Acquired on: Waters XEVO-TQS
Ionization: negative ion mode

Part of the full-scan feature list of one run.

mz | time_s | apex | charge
134.951 | 146 | 1.2e7 | -
135.015 | 146 | 1.2e7 | -
134.631 | 146 | 1.1e7 | -
135.079 | 146 | 1.1e7 | -
132.902 | 146 | 1.1e7 | -
209.792 | 149 | 5.1e7 | -
197.692 | 149 | 2.2e7 | -
197.500 | 149 | 2.1e7 | -
195.644 | 149 | 1.7e7 | -
195.836 | 149 | 1.6e7 | -
198.077 | 149 | 1.6e7 | -
195.900 | 149 | 1.6e7 | -
195.772 | 149 | 1.5e7 | -
195.708 | 149 | 1.5e7 | -
195.580 | 149 | 1.5e7 | -
195.324 | 149 | 1.1e7 | -
196.092 | 149 | 1.1e7 | -
126.052 | 149 | 1.0e7 | -
197.244 | 149 | 1.0e7 | -
197.628 | 151 | 2.4e7 | -
197.821 | 151 | 2.3e7 | -
197.564 | 151 | 2.3e7 | -
197.885 | 151 | 2.2e7 | -
197.756 | 151 | 2.2e7 | -
197.949 | 151 | 1.9e7 | -
198.013 | 151 | 1.9e7 | -
197.436 | 151 | 1.8e7 | -
197.372 | 151 | 1.8e7 | -
195.516 | 151 | 1.5e7 | -
195.964 | 151 | 1.4e7 | -
195.452 | 151 | 1.4e7 | -
125.860 | 151 | 1.3e7 | -
197.308 | 151 | 1.2e7 | -
199.741 | 151 | 1.2e7 | -
196.028 | 151 | 1.1e7 | -
199.869 | 151 | 1.1e7 | -
199.997 | 151 | 1.1e7 | -
199.805 | 151 | 1.1e7 | -
199.677 | 151 | 1.1e7 | -
125.924 | 151 | 1.1e7 | -
195.388 | 151 | 1.1e7 | -
125.796 | 151 | 1.0e7 | -
125.668 | 151 | 1.0e7 | -
125.988 | 151 | 1.0e7 | -
178.806 | 154 | 1.1e7 | -
123.811 | 157 | 1.3e7 | -
178.934 | 157 | 1.1e7 | -
178.998 | 157 | 1.1e7 | -
179.190 | 157 | 1.0e7 | -
123.875 | 159 | 1.3e7 | -
178.870 | 159 | 1.1e7 | -
140.713 | 167 | 1.5e7 | -
140.777 | 167 | 1.5e7 | -
141.225 | 167 | 1.4e7 | -
123.683 | 167 | 1.3e7 | -
141.161 | 170 | 1.4e7 | -
140.585 | 170 | 1.1e7 | -
141.033 | 175 | 1.5e7 | -
114.464 | 175 | 1.4e7 | -
124.067 | 175 | 1.1e7 | -
216.835 | 178 | 2.0e7 | -
123.939 | 178 | 1.3e7 | -
140.649 | 180 | 1.2e7 | -
179.062 | 180 | 1.2e7 | -
217.027 | 183 | 2.4e7 | -
216.963 | 183 | 2.2e7 | -
216.707 | 183 | 1.9e7 | -
217.155 | 183 | 1.6e7 | -
217.219 | 183 | 1.5e7 | -
216.514 | 183 | 1.4e7 | -
217.283 | 183 | 1.2e7 | -
217.091 | 186 | 1.9e7 | -
216.771 | 186 | 1.7e7 | -
216.578 | 186 | 1.5e7 | -
216.899 | 188 | 1.9e7 | -
124.003 | 188 | 1.1e7 | -
216.450 | 188 | 1.0e7 | -
140.969 | 191 | 1.7e7 | -
216.642 | 191 | 1.6e7 | -
214.786 | 191 | 1.1e7 | -
214.722 | 191 | 1.1e7 | -
117.089 | 199 | 1.2e7 | -
283.158 | 201 | 2.4e7 | -
283.286 | 201 | 2.4e7 | -
282.902 | 201 | 2.3e7 | -
283.350 | 201 | 2.2e7 | -
255.310 | 201 | 2.0e7 | -
255.118 | 201 | 1.8e7 | -
324.897 | 201 | 1.2e7 | -
254.670 | 201 | 1.1e7 | -
255.054 | 204 | 2.4e7 | -
283.030 | 204 | 2.3e7 | -
255.182 | 204 | 2.2e7 | -
254.990 | 204 | 2.0e7 | -
282.774 | 204 | 2.0e7 | -
254.862 | 204 | 1.8e7 | -
283.478 | 204 | 1.6e7 | -
282.710 | 204 | 1.5e7 | -
254.734 | 204 | 1.5e7 | -
255.502 | 204 | 1.3e7 | -
255.246 | 207 | 2.2e7 | -
282.838 | 207 | 2.0e7 | -
255.374 | 207 | 1.9e7 | -
283.542 | 207 | 1.1e7 | -
282.646 | 207 | 1.0e7 | -
254.798 | 209 | 1.6e7 | -
283.222 | 212 | 2.2e7 | -
164.914 | 212 | 1.9e7 | -
254.926 | 212 | 1.9e7 | -
164.658 | 212 | 1.8e7 | -
165.042 | 212 | 1.8e7 | -
164.850 | 212 | 1.7e7 | -
165.106 | 212 | 1.7e7 | -
164.978 | 212 | 1.7e7 | -
164.722 | 212 | 1.6e7 | -
164.786 | 212 | 1.6e7 | -
165.170 | 212 | 1.4e7 | -
165.298 | 212 | 1.4e7 | -
165.234 | 212 | 1.3e7 | -
164.593 | 212 | 1.1e7 | -
283.094 | 215 | 2.3e7 | -
282.966 | 215 | 2.3e7 | -
114.976 | 215 | 2.2e7 | -
283.414 | 215 | 1.8e7 | -
255.438 | 215 | 1.4e7 | -
114.400 | 215 | 1.1e7 | -
114.656 | 217 | 1.9e7 | -
114.592 | 217 | 1.8e7 | -
116.704 | 217 | 1.1e7 | -
116.833 | 230 | 1.1e7 | -
156.975 | 244 | 4.2e7 | -
156.847 | 244 | 4.0e7 | -
156.911 | 244 | 4.0e7 | -
156.655 | 244 | 3.9e7 | -
156.719 | 244 | 3.8e7 | -
157.103 | 244 | 3.7e7 | -
157.039 | 244 | 3.7e7 | -
156.527 | 244 | 2.4e7 | -
140.713 | 244 | 2.1e7 | -
450.558 | 244 | 1.3e7 | -
450.302 | 244 | 1.2e7 | -
450.814 | 244 | 1.2e7 | -
450.878 | 244 | 1.1e7 | -
217.155 | 249 | 2.4e7 | -
216.707 | 249 | 2.3e7 | -
216.642 | 249 | 2.3e7 | -
216.514 | 249 | 1.7e7 | -
216.899 | 251 | 2.8e7 | -
217.091 | 251 | 2.7e7 | -
216.835 | 251 | 2.6e7 | -
216.963 | 251 | 2.6e7 | -
217.027 | 251 | 2.4e7 | -
216.578 | 251 | 2.0e7 | -
217.219 | 251 | 1.8e7 | -
217.283 | 251 | 1.7e7 | -
203.710 | 251 | 1.2e7 | -
205.887 | 251 | 1.2e7 | -
205.567 | 251 | 1.2e7 | -
205.631 | 251 | 1.1e7 | -
216.771 | 254 | 2.3e7 | -
203.966 | 254 | 1.3e7 | -
203.646 | 254 | 1.2e7 | -
116.961 | 254 | 1.2e7 | -
214.658 | 254 | 1.2e7 | -
214.850 | 254 | 1.1e7 | -
203.582 | 254 | 1.1e7 | -
214.594 | 254 | 1.1e7 | -
123.683 | 254 | 1.0e7 | -
214.786 | 254 | 1.0e7 | -
216.450 | 257 | 1.3e7 | -
124.003 | 257 | 1.1e7 | -
203.774 | 259 | 1.2e7 | -
205.823 | 262 | 1.1e7 | -
205.759 | 265 | 1.3e7 | -
203.838 | 265 | 1.3e7 | -
205.503 | 265 | 1.0e7 | -
114.720 | 267 | 2.0e7 | -
114.784 | 267 | 2.0e7 | -
115.168 | 267 | 1.7e7 | -
206.015 | 267 | 1.4e7 | -
203.902 | 267 | 1.3e7 | -
115.232 | 267 | 1.2e7 | -
205.695 | 267 | 1.2e7 | -
204.030 | 267 | 1.2e7 | -
205.951 | 267 | 1.0e7 | -
59.274 | 275 | 1.6e7 | -
141.866 | 275 | 1.6e7 | -
304.988 | 278 | 1.3e8 | -
304.924 | 278 | 1.3e8 | -
304.860 | 278 | 1.3e8 | -
304.796 | 278 | 1.3e8 | -
468.801 | 278 | 1.3e8 | -
468.865 | 278 | 1.3e8 | -
468.929 | 278 | 1.3e8 | -
468.993 | 278 | 1.3e8 | -
469.057 | 278 | 1.3e8 | -
140.777 | 278 | 1.3e8 | -
140.841 | 278 | 1.3e8 | -
140.905 | 278 | 1.3e8 | -
140.969 | 278 | 1.3e8 | -
304.604 | 278 | 1.3e8 | -
141.033 | 278 | 1.3e8 | -
141.097 | 278 | 1.3e8 | -
141.161 | 278 | 1.3e8 | -
304.540 | 278 | 1.3e8 | -
141.225 | 278 | 1.3e8 | -
304.732 | 278 | 1.3e8 | -
140.649 | 278 | 1.3e8 | -
140.713 | 278 | 1.3e8 | -
304.668 | 278 | 1.3e8 | -
386.480 | 278 | 1.3e8 | -
305.116 | 278 | 1.3e8 | -
305.180 | 278 | 1.3e8 | -
386.416 | 278 | 1.3e8 | -
305.052 | 278 | 1.3e8 | -
387.312 | 278 | 1.3e8 | -
387.248 | 278 | 1.3e8 | -
387.184 | 278 | 1.3e8 | -
632.796 | 278 | 1.3e8 | -
387.056 | 278 | 1.3e8 | -
386.992 | 278 | 1.3e8 | -
387.120 | 278 | 1.3e8 | -
386.544 | 278 | 1.3e8 | -
386.672 | 278 | 1.3e8 | -
386.928 | 278 | 1.3e8 | -
386.736 | 278 | 1.3e8 | -
386.800 | 278 | 1.3e8 | -
386.864 | 278 | 1.3e8 | -
140.585 | 278 | 1.3e8 | -
305.244 | 278 | 1.3e8 | -
141.289 | 278 | 1.3e8 | -
304.476 | 278 | 1.3e8 | -
387.376 | 278 | 1.3e8 | -
140.521 | 278 | 1.2e8 | -
305.308 | 278 | 1.2e8 | -
304.412 | 278 | 9.7e7 | -
387.440 | 278 | 9.4e7 | -
141.353 | 278 | 8.7e7 | -
305.372 | 278 | 8.0e7 | -
140.457 | 278 | 8.0e7 | -
633.500 | 278 | 7.4e7 | -
304.348 | 278 | 5.4e7 | -
222.980 | 278 | 5.2e7 | -
469.825 | 278 | 5.1e7 | -
222.916 | 278 | 4.9e7 | -
223.044 | 278 | 4.7e7 | -
305.436 | 278 | 4.5e7 | -
634.140 | 278 | 4.5e7 | -
223.108 | 278 | 4.4e7 | -
222.852 | 278 | 4.3e7 | -
223.172 | 278 | 4.2e7 | -
222.788 | 278 | 4.0e7 | -
222.660 | 278 | 3.9e7 | -
141.417 | 278 | 3.9e7 | -
222.724 | 278 | 3.8e7 | -
223.237 | 278 | 3.5e7 | -
140.393 | 278 | 3.3e7 | -
222.596 | 278 | 3.0e7 | -
222.532 | 278 | 2.8e7 | -
223.301 | 278 | 2.6e7 | -
305.500 | 278 | 2.5e7 | -
305.564 | 278 | 2.5e7 | -
222.468 | 278 | 2.1e7 | -
305.628 | 278 | 2.0e7 | -
305.756 | 278 | 2.0e7 | -
306.076 | 278 | 1.9e7 | -
306.012 | 278 | 1.9e7 | -
223.365 | 278 | 1.8e7 | -
141.994 | 278 | 1.4e7 | -
141.930 | 278 | 1.3e7 | -
142.058 | 278 | 1.2e7 | -
142.122 | 278 | 1.2e7 | -
141.802 | 278 | 1.1e7 | -
141.738 | 278 | 1.1e7 | -
222.404 | 278 | 1.1e7 | -
820.721 | 280 | 1.8e7 | -
820.593 | 280 | 1.3e7 | -
656.927 | 280 | 1.2e7 | -
656.799 | 280 | 1.2e7 | -
656.863 | 280 | 1.0e7 | -
255.246 | 291 | 1.2e7 | -
282.902 | 296 | 1.1e7 | -
205.759 | 296 | 1.1e7 | -
283.158 | 299 | 1.1e7 | -
216.963 | 302 | 1.7e7 | -
217.091 | 302 | 1.4e7 | -
283.286 | 304 | 1.1e7 | -
217.027 | 307 | 1.8e7 | -
205.631 | 307 | 1.3e7 | -
283.030 | 309 | 1.1e7 | -
282.838 | 315 | 1.0e7 | -
244.939 | 317 | 1.8e7 | -
245.195 | 317 | 1.8e7 | -
244.875 | 317 | 1.7e7 | -
245.067 | 317 | 1.7e7 | -
245.003 | 317 | 1.5e7 | -
244.811 | 317 | 1.5e7 | -
244.747 | 317 | 1.4e7 | -
203.838 | 317 | 1.4e7 | -
203.774 | 317 | 1.4e7 | -
244.683 | 317 | 1.2e7 | -
244.555 | 317 | 1.2e7 | -
245.259 | 317 | 1.2e7 | -
114.976 | 320 | 2.4e7 | -
245.131 | 320 | 1.4e7 | -
216.771 | 325 | 1.8e7 | -
216.707 | 325 | 1.4e7 | -
203.646 | 325 | 1.3e7 | -
205.823 | 328 | 1.3e7 | -
203.582 | 331 | 1.4e7 | -
283.094 | 331 | 1.0e7 | -
203.454 | 331 | 1.0e7 | -
203.902 | 333 | 1.3e7 | -
203.710 | 333 | 1.3e7 | -
203.966 | 333 | 1.3e7 | -
204.030 | 333 | 1.1e7 | -
205.567 | 336 | 1.2e7 | -
114.592 | 341 | 1.8e7 | -
205.695 | 341 | 1.2e7 | -
205.951 | 341 | 1.2e7 | -
205.887 | 349 | 1.2e7 | -
244.875 | 352 | 3.4e7 | -
244.747 | 352 | 3.3e7 | -
245.067 | 352 | 3.3e7 | -
244.683 | 352 | 3.1e7 | -
245.195 | 352 | 2.8e7 | -
245.323 | 352 | 1.9e7 | -
244.491 | 352 | 1.5e7 | -
206.015 | 367 | 1.3e7 | -
213.954 | 399 | 1.2e8 | -
214.018 | 399 | 1.2e8 | -
214.082 | 399 | 1.1e8 | -
213.890 | 399 | 1.1e8 | -
214.146 | 399 | 1.1e8 | -
213.826 | 399 | 1.1e8 | -
214.210 | 399 | 9.7e7 | -
213.762 | 399 | 9.3e7 | -
213.698 | 399 | 8.7e7 | -
213.634 | 399 | 8.2e7 | -
214.274 | 399 | 8.1e7 | -
213.570 | 399 | 6.2e7 | -
214.338 | 399 | 6.0e7 | -
213.506 | 399 | 5.6e7 | -
214.402 | 399 | 4.3e7 | -
213.441 | 399 | 2.9e7 | -
214.466 | 399 | 2.1e7 | -
214.530 | 399 | 1.4e7 | -
214.722 | 399 | 1.2e7 | -
215.042 | 399 | 1.2e7 | -
214.978 | 399 | 1.1e7 | -
214.914 | 399 | 1.1e7 | -
214.594 | 399 | 1.1e7 | -
213.377 | 399 | 1.0e7 | -
214.850 | 402 | 1.2e7 | -
117.025 | 412 | 3.2e7 | -
116.769 | 412 | 2.8e7 | -
117.153 | 412 | 2.4e7 | -
117.281 | 412 | 1.9e7 | -
116.512 | 412 | 1.6e7 | -
116.833 | 428 | 4.0e7 | -
117.089 | 428 | 3.8e7 | -
116.961 | 428 | 3.6e7 | -
116.897 | 428 | 3.5e7 | -
116.704 | 428 | 3.1e7 | -
116.576 | 428 | 3.1e7 | -
117.217 | 428 | 3.1e7 | -
116.640 | 428 | 3.0e7 | -
117.281 | 428 | 2.4e7 | -
117.345 | 428 | 1.8e7 | -
116.448 | 428 | 1.3e7 | -
114.848 | 436 | 2.3e7 | -
132.966 | 444 | 1.3e8 | -
132.902 | 444 | 1.3e8 | -
133.030 | 444 | 1.3e8 | -
133.094 | 444 | 1.2e8 | -
132.774 | 444 | 1.2e8 | -
132.838 | 444 | 1.2e8 | -
133.158 | 444 | 1.2e8 | -
132.710 | 444 | 1.1e8 | -
133.223 | 444 | 1.0e8 | -
132.646 | 444 | 9.9e7 | -
132.582 | 444 | 8.4e7 | -
133.287 | 444 | 8.1e7 | -
132.518 | 444 | 6.5e7 | -
133.351 | 444 | 5.0e7 | -
132.454 | 444 | 3.8e7 | -
115.168 | 444 | 2.7e7 | -
114.656 | 444 | 2.1e7 | -
133.415 | 444 | 1.9e7 | -
115.232 | 444 | 1.9e7 | -
114.528 | 444 | 1.7e7 | -
115.040 | 446 | 2.6e7 | -
115.104 | 446 | 2.3e7 | -
114.464 | 446 | 1.3e7 | -
132.390 | 446 | 1.1e7 | -
175.029 | 465 | 1.1e7 | -
96.985 | 468 | 6.4e7 | -
96.857 | 468 | 6.0e7 | -
96.665 | 468 | 5.7e7 | -
96.921 | 468 | 5.6e7 | -
